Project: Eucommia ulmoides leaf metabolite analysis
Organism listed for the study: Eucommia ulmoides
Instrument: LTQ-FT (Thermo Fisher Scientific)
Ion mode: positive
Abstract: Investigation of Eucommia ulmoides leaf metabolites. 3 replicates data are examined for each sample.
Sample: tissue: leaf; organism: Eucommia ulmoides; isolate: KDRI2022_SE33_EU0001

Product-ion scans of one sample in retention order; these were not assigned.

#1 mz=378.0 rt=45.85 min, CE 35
[310.0 <999>]

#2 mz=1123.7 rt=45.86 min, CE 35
[994.6 <76> / 1037.6 <44> / 1065.6 <999> / 1066.6 <39> / 1095.6 <38> / 1105.7 <254>]

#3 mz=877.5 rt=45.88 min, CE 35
[535.3 <32> / 551.3 <104> / 567.3 <62> / 583.4 <59> / 679.4 <88> / 749.4 <999> / 760.5 <30> / 761.4 <47> / 779.5 <100> / 791.3 <680> / 859.4 <410>]

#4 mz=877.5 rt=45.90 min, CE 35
[551.3 <134> / 567.3 <63> / 583.4 <61> / 679.4 <88> / 697.4 <31> / 749.4 <999> / 761.5 <49> / 779.4 <86> / 790.9 <138> / 791.6 <433> / 859.5 <341>]

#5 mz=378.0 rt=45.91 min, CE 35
[310.0 <999>]

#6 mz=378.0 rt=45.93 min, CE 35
[310.0 <999>]

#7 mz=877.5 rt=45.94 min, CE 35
[535.4 <33> / 549.3 <38> / 551.3 <110> / 567.4 <79> / 583.4 <54> / 679.3 <94> / 697.5 <30> / 737.4 <33> / 749.4 <999> / 760.6 <36> / 761.5 <52> / 778.5 <62> / 779.5 <70> / 790.6 <87> / 791.4 <488> / 858.4 <50> / 859.5 <341>]

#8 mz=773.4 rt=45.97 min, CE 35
[465.2 <999> / 466.2 <41> / 549.3 <928> / 550.3 <44> / 611.5 <35> / 675.3 <38> / 755.4 <109>]

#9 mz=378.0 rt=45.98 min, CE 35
[310.0 <999>]

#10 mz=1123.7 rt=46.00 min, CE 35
[994.6 <77> / 1037.6 <41> / 1065.6 <999> / 1066.7 <39> / 1095.6 <34> / 1105.7 <248>]

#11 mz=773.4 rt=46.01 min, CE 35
[465.3 <999> / 466.3 <37> / 549.3 <981> / 550.2 <47> / 755.5 <49>]

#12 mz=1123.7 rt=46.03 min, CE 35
[994.6 <67> / 1037.6 <37> / 1065.6 <999> / 1066.7 <36> / 1095.6 <33> / 1105.7 <249>]

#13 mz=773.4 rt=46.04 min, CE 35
[465.3 <909> / 549.3 <999> / 550.3 <33> / 611.4 <32>]

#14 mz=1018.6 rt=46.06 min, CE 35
[404.3 <69> / 549.6 <145> / 557.3 <115> / 693.5 <71> / 711.3 <999> / 842.5 <97> / 852.5 <60> / 856.3 <66> / 857.2 <381> / 866.5 <76> / 867.5 <71> / 869.3 <123> / 880.2 <71> / 892.2 <64> / 906.1 <60> / 907.5 <121> / 932.5 <74> / 1001.4 <426>]

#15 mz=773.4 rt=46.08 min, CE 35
[465.2 <923> / 549.3 <999> / 550.4 <36> / 611.4 <41>]

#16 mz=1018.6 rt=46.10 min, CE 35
[291.4 <245> / 395.6 <121> / 505.4 <183> / 520.5 <126> / 546.6 <121> / 549.3 <484> / 695.6 <142> / 711.4 <999> / 744.4 <190> / 762.1 <200> / 792.7 <234> / 812.2 <183> / 857.4 <260> / 865.8 <150> / 866.5 <465> / 958.7 <135> / 1000.7 <328> / 1001.4 <364>]

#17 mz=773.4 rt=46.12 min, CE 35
[465.2 <867> / 549.3 <999> / 550.3 <33> / 611.5 <33>]

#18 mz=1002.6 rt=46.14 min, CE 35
[405.2 <55> / 533.3 <138> / 549.4 <110> / 695.3 <679> / 711.4 <999> / 829.4 <38> / 841.6 <193>]

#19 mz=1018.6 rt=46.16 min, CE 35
[519.6 <298> / 520.5 <237> / 593.6 <374> / 624.3 <253> / 711.2 <349> / 741.4 <237> / 760.4 <331> / 774.4 <363> / 792.4 <999> / 806.6 <256> / 848.0 <249> / 856.4 <265> / 865.3 <382> / 866.4 <237> / 927.5 <359> / 970.4 <257> / 974.8 <579> / 1000.4 <844>]

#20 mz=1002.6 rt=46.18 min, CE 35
[533.3 <90> / 549.4 <125> / 695.4 <628> / 711.3 <999> / 829.5 <121> / 830.6 <53> / 841.4 <126> / 984.6 <42>]

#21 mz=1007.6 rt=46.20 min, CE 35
[697.4 <154> / 713.4 <112> / 845.5 <65> / 909.5 <89> / 921.5 <999> / 989.5 <301>]

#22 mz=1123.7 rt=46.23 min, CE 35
[994.6 <78> / 1037.6 <36> / 1065.6 <999> / 1066.6 <32> / 1095.7 <37> / 1105.7 <240>]

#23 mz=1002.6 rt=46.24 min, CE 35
[347.1 <49> / 533.2 <198> / 549.4 <168> / 659.4 <33> / 695.4 <921> / 711.3 <999> / 829.4 <33> / 830.6 <68> / 841.6 <270> / 984.4 <33>]

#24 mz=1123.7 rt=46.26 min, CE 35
[994.6 <77> / 1037.7 <37> / 1065.6 <999> / 1095.6 <37> / 1105.6 <255>]

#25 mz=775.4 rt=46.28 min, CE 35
[465.3 <132> / 551.3 <151> / 677.4 <46> / 689.4 <999> / 757.4 <216>]

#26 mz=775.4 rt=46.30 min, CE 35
[465.3 <117> / 551.3 <142> / 677.4 <43> / 689.4 <999> / 757.4 <186>]

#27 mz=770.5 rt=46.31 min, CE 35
[457.4 <101> / 475.4 <435> / 507.3 <121> / 527.4 <146> / 539.3 <211> / 555.6 <175> / 557.5 <128> / 573.4 <105> / 607.4 <999> / 608.4 <593> / 609.6 <130> / 619.3 <141> / 656.4 <164> / 657.5 <221> / 716.5 <207> / 734.7 <117> / 751.5 <303> / 752.5 <138>]

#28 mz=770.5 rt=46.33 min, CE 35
[475.3 <999> / 497.2 <138> / 515.4 <140> / 539.4 <405> / 549.1 <183> / 555.4 <646> / 557.3 <244> / 559.2 <232> / 607.5 <799> / 608.5 <497> / 655.5 <227> / 656.5 <221> / 657.7 <142> / 685.5 <216> / 701.1 <191> / 717.5 <259> / 751.4 <156> / 752.5 <535>]

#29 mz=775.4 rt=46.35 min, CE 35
[465.3 <115> / 551.3 <129> / 677.4 <43> / 689.4 <999> / 757.4 <187>]

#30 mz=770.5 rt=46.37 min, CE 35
[348.6 <109> / 435.4 <169> / 475.4 <999> / 527.6 <128> / 539.4 <389> / 555.5 <600> / 557.6 <148> / 579.6 <102> / 607.4 <761> / 608.6 <400> / 619.4 <164> / 656.4 <256> / 657.6 <121> / 717.5 <104> / 721.5 <115> / 733.6 <160> / 751.4 <222> / 752.1 <180>]

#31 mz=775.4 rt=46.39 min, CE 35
[465.3 <104> / 551.3 <120> / 677.4 <42> / 689.4 <999> / 757.4 <181>]

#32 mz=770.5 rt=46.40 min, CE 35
[290.4 <83> / 475.3 <999> / 539.4 <488> / 555.2 <522> / 559.1 <107> / 561.5 <113> / 607.5 <476> / 608.6 <138> / 609.6 <91> / 619.5 <176> / 656.5 <282> / 657.4 <219> / 711.5 <112> / 717.3 <190> / 718.9 <102> / 733.6 <130> / 751.6 <207> / 752.5 <270>]

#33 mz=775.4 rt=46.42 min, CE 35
[465.3 <116> / 551.3 <124> / 677.4 <36> / 689.4 <999> / 757.4 <186>]

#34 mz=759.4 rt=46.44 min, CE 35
[465.2 <764> / 535.3 <999> / 689.4 <81>]

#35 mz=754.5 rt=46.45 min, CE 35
[215.4 <342> / 350.0 <309> / 372.3 <350> / 465.4 <774> / 473.5 <455> / 474.5 <313> / 489.7 <312> / 494.4 <389> / 528.3 <388> / 531.2 <305> / 539.7 <621> / 642.5 <999> / 655.1 <385> / 711.5 <391> / 718.8 <945> / 719.7 <311> / 735.4 <274> / 736.2 <398>]

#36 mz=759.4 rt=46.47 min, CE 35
[465.2 <775> / 535.3 <999> / 689.4 <83>]

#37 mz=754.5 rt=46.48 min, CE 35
[365.1 <492> / 414.2 <391> / 437.2 <416> / 445.6 <491> / 465.2 <756> / 475.5 <595> / 499.1 <560> / 518.4 <572> / 525.5 <443> / 534.1 <999> / 535.3 <436> / 540.4 <467> / 543.4 <832> / 591.7 <510> / 626.3 <490> / 655.7 <383> / 678.5 <542> / 719.8 <484>]

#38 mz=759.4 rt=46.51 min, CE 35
[465.3 <802> / 535.3 <999> / 689.4 <81>]

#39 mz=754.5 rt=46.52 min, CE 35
[308.2 <371> / 430.4 <371> / 436.7 <347> / 475.3 <403> / 487.3 <464> / 501.3 <302> / 531.1 <999> / 540.2 <632> / 542.4 <263> / 577.0 <334> / 650.5 <303> / 655.6 <498> / 672.1 <434> / 682.5 <420> / 687.5 <344> / 695.4 <674> / 736.5 <827> / 737.4 <419>]

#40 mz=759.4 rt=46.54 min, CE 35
[465.2 <829> / 535.3 <999> / 689.4 <77>]

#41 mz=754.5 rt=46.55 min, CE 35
[220.2 <62> / 309.1 <73> / 313.3 <74> / 437.5 <68> / 465.3 <598> / 531.3 <999> / 540.5 <113> / 542.4 <83> / 580.1 <56> / 593.4 <95> / 622.5 <66> / 657.6 <106> / 680.4 <74> / 682.1 <55> / 717.8 <76> / 726.9 <103> / 736.5 <71> / 738.0 <71>]

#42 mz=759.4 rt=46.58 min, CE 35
[465.3 <786> / 535.3 <999> / 689.3 <80>]

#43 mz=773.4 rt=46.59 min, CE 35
[465.3 <439> / 531.3 <115> / 549.3 <308> / 675.4 <163> / 755.4 <999>]

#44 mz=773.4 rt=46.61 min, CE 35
[331.3 <33> / 465.3 <446> / 531.3 <114> / 549.3 <303> / 675.3 <159> / 755.4 <999>]

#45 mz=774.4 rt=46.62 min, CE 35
[331.3 <38> / 465.3 <578> / 466.3 <183> / 531.3 <128> / 532.4 <58> / 549.4 <405> / 550.4 <157> / 675.4 <162> / 676.4 <94> / 755.4 <999> / 756.4 <682>]

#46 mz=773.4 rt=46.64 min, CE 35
[465.2 <411> / 531.3 <125> / 549.3 <322> / 675.3 <151> / 755.4 <999>]

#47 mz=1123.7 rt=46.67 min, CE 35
[994.6 <79> / 1037.6 <36> / 1065.6 <999> / 1066.6 <37> / 1095.7 <33> / 1105.6 <274>]

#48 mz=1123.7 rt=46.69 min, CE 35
[994.6 <72> / 1037.6 <43> / 1065.6 <999> / 1066.6 <37> / 1095.7 <35> / 1105.6 <254>]

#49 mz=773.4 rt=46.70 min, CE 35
[465.3 <438> / 531.3 <118> / 549.3 <329> / 675.4 <163> / 755.4 <999>]

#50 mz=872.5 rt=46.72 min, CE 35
[275.2 <306> / 291.3 <180> / 349.3 <367> / 365.3 <143> / 503.3 <160> / 511.3 <202> / 513.4 <285> / 543.5 <398> / 549.4 <139> / 565.4 <185> / 607.5 <164> / 623.4 <458> / 625.4 <171> / 657.5 <182> / 692.4 <136> / 786.3 <232> / 836.4 <173> / 854.4 <999>]

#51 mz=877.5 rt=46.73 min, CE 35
[693.5 <37> / 721.4 <30> / 748.4 <57> / 773.4 <66> / 790.7 <100> / 791.4 <999> / 858.7 <35> / 859.4 <129>]

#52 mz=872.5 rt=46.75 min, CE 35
[275.2 <208> / 349.3 <338> / 423.4 <120> / 503.3 <115> / 513.4 <193> / 525.4 <176> / 527.5 <110> / 529.3 <130> / 543.4 <460> / 549.3 <140> / 607.4 <203> / 623.5 <329> / 625.4 <159> / 641.3 <229> / 692.4 <120> / 756.5 <124> / 786.4 <213> / 854.4 <999>]

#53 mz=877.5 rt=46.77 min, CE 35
[693.4 <39> / 721.3 <31> / 773.5 <55> / 791.4 <999> / 858.9 <36> / 859.6 <92>]

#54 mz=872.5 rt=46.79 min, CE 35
[275.2 <271> / 349.3 <395> / 423.4 <216> / 503.4 <157> / 511.4 <175> / 513.5 <250> / 525.3 <229> / 527.5 <143> / 533.4 <150> / 543.4 <503> / 607.4 <254> / 623.4 <505> / 625.3 <194> / 641.5 <233> / 786.3 <425> / 838.4 <136> / 853.9 <201> / 854.5 <999>]

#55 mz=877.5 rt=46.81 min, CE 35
[693.4 <33> / 721.3 <30> / 748.5 <39> / 773.5 <55> / 791.3 <999> / 859.3 <128>]

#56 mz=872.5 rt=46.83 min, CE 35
[275.3 <236> / 349.3 <204> / 423.2 <139> / 487.4 <133> / 503.4 <142> / 511.3 <143> / 513.5 <277> / 515.4 <126> / 525.4 <180> / 527.4 <130> / 543.5 <457> / 549.4 <156> / 607.4 <214> / 623.4 <599> / 625.2 <163> / 641.5 <239> / 786.3 <134> / 854.4 <999>]

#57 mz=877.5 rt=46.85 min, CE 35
[693.4 <31> / 721.3 <31> / 748.4 <41> / 749.5 <37> / 773.4 <55> / 791.3 <999> / 859.3 <134>]

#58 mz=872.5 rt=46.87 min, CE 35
[275.3 <532> / 349.3 <399> / 513.4 <348> / 515.5 <210> / 525.3 <295> / 529.1 <219> / 533.3 <631> / 543.4 <999> / 565.5 <226> / 607.5 <398> / 623.4 <903> / 625.4 <328> / 641.5 <415> / 756.4 <235> / 786.3 <272> / 836.4 <225> / 853.9 <260> / 854.6 <997>]

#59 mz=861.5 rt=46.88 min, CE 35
[535.3 <31> / 550.3 <30> / 551.3 <238> / 552.3 <38> / 609.4 <36> / 677.4 <45> / 695.4 <220> / 707.4 <35> / 723.4 <37> / 763.4 <88> / 775.4 <999> / 843.4 <302>]

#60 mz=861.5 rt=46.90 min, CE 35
[551.3 <216> / 677.4 <42> / 695.4 <190> / 705.5 <33> / 707.4 <30> / 723.4 <31> / 763.4 <102> / 775.4 <999> / 843.5 <232>]
